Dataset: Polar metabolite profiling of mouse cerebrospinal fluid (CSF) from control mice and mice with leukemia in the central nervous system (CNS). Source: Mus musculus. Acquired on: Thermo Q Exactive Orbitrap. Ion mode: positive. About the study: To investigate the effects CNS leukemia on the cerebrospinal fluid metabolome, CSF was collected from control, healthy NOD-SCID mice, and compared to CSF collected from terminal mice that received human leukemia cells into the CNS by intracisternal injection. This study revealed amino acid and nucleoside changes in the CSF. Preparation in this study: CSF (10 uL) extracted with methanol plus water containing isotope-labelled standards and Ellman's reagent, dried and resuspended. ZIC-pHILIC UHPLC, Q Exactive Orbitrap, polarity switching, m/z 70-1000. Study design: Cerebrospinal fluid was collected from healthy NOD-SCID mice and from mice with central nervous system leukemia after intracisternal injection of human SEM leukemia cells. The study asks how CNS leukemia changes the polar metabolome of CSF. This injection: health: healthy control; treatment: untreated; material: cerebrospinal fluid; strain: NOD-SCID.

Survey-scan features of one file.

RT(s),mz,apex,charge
1062,562.775,3.5e5,-
1062,624.748,2.9e5,-
1062,419.859,2.7e5,-
1062,690.720,2.5e5,-
1064,252.889,1.7e6,-
1064,268.901,1.5e6,-
1064,412.821,1.2e6,-
1064,478.793,9.5e5,-
1064,186.918,7.0e5,-
1064,221.110,3.9e5,-
1064,540.793,3.7e5,-
1064,730.740,2.9e5,-
1064,624.775,2.7e5,-
1064,374.827,2.5e5,-
1064,646.757,2.4e5,-
1065,306.857,2.4e6,-
1065,118.086,2.2e6,-
1065,372.829,1.6e6,-
1065,228.909,6.2e5,-
1065,80.954,3.7e5,-
1065,602.793,3.5e5,-
1065,518.811,3.3e5,-
1065,686.775,3.0e5,-
1065,708.756,2.5e5,-
1065,428.795,2.3e5,-
1067,434.829,6.2e5,-
1069,94.929,7.2e5,-
1069,268.863,4.9e5,-
1070,145.930,6.4e5,-
1070,164.092,4.6e5,-
1070,144.921,3.8e5,-
1070,140.971,3.8e5,-
1070,308.856,3.3e5,-
1072,162.899,1.0e6,-
1072,180.964,3.0e5,-
1072,412.847,2.8e5,-
1073,88.076,1.9e6,-
1073,200.894,1.2e6,-
1073,135.101,9.9e5,-
1073,132.077,3.6e5,-
